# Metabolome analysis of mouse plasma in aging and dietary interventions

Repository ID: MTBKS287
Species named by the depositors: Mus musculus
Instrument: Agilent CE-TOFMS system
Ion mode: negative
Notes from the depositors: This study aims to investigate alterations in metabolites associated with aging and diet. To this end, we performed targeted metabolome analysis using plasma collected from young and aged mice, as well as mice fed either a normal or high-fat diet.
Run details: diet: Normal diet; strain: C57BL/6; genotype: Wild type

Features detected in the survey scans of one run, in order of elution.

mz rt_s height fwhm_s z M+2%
119.988 277 6.3e3 5 - -
120.434 277 4.1e3 5 - -
61.650 277 1.6e3 8 - -
60.166 278 7.4e3 34 - -
120.485 278 4.2e3 6 - -
120.702 278 3.2e3 4 - -
77.023 278 1.8e3 15 - -
121.509 278 1.8e3 6 - -
118.698 278 1.6e3 6 - -
58.829 280 4.4e3 3 - -
61.208 280 2.3e3 5 - -
61.331 280 2.1e3 3 - -
61.140 280 2.6e3 3 - -
60.949 281 2.4e3 5 - -
58.971 282 4.5e3 6 - -
118.831 282 1.7e3 5 - -
118.933 282 1.7e3 5 - -
61.678 282 1.7e3 3 - -
60.184 283 6.5e3 9 - -
106.025 284 1.8e3 12 - -
121.554 284 1.7e3 7 - -
61.838 284 1.5e3 3 - -
120.254 284 6.0e3 4 - -
120.306 285 4.9e3 5 - -
60.944 286 2.6e3 8 - -
120.332 287 5.1e3 6 - -
118.927 287 1.8e3 8 - -
120.472 288 4.4e3 8 - -
60.500 288 4.0e3 13 - -
62.027 288 2.4e3 5 - -
118.312 288 2.0e3 7 - -
121.175 288 2.5e3 4 - -
106.021 288 2.2e3 15 - -
92.548 288 2.0e3 6 - -
118.419 288 1.9e3 6 - -
120.173 289 7.4e3 23 - -
58.820 290 4.3e3 5 - -
86.003 290 1.6e3 73 - -
58.603 290 3.7e3 6 - -
58.941 291 4.6e3 6 - -
194.984 292 2.5e3 14 - -
61.090 294 3.2e3 18 - -
60.763 294 3.0e3 7 - -
61.290 295 2.1e3 5 - -
119.879 296 7.6e3 9 - -
120.319 296 5.1e3 5 - -
120.990 296 2.5e3 7 - -
92.346 297 3.1e3 7 - -
106.025 297 2.1e3 8 - -
61.454 297 1.9e3 5 - -
118.185 298 2.0e3 5 - -
120.484 299 4.1e3 7 - -
60.681 299 3.3e3 5 - -
60.908 299 2.7e3 5 - -
60.166 300 6.8e3 9 - -
61.226 300 2.3e3 6 - -
144.996 300 2.2e3 106 - -
121.560 300 1.8e3 10 - -
121.695 300 1.6e3 5 - -
94.015 300 4.5e3 15 - -
118.958 300 1.8e3 5 - -
682.020 300 1.6e3 17 - -
60.654 301 3.5e3 7 - -
120.894 302 2.6e3 7 - -
121.457 302 1.9e3 5 - -
60.207 303 6.3e3 3 - -
58.593 303 3.4e3 3 - -
120.997 304 2.4e3 3 - -
61.144 304 2.6e3 4 - -
118.520 304 2.0e3 7 - -
61.774 304 1.5e3 7 - -
94.017 305 4.5e3 20 - -
60.953 306 2.4e3 6 - -
123.993 306 2.1e3 50 - -
60.618 306 3.6e3 5 - -
122.037 308 2.9e3 4 - -
134.043 310 3.0e3 47 - -
118.400 310 1.9e3 5 - -
60.410 310 4.6e3 10 - -
58.941 310 4.6e3 12 - -
60.754 310 3.0e3 6 - -
120.173 311 7.7e3 13 - -
60.836 311 2.8e3 7 - -
118.628 311 1.7e3 6 - -
94.018 312 4.4e3 8 - -
60.645 312 3.5e3 5 - -
106.021 312 2.2e3 33 - -
92.548 312 1.9e3 5 - -
60.129 312 9.0e3 10 - -
60.256 312 5.7e3 5 - -
118.476 313 1.9e3 5 - -
60.963 314 2.5e3 4 - -
60.591 315 3.7e3 8 - -
118.046 315 1.8e3 6 - -
682.030 315 1.5e3 7 - -
120.510 315 3.9e3 5 - -
120.881 315 2.6e3 6 - -
121.701 315 1.6e3 4 - -
61.742 315 1.5e3 5 - -
120.600 316 3.6e3 5 - -
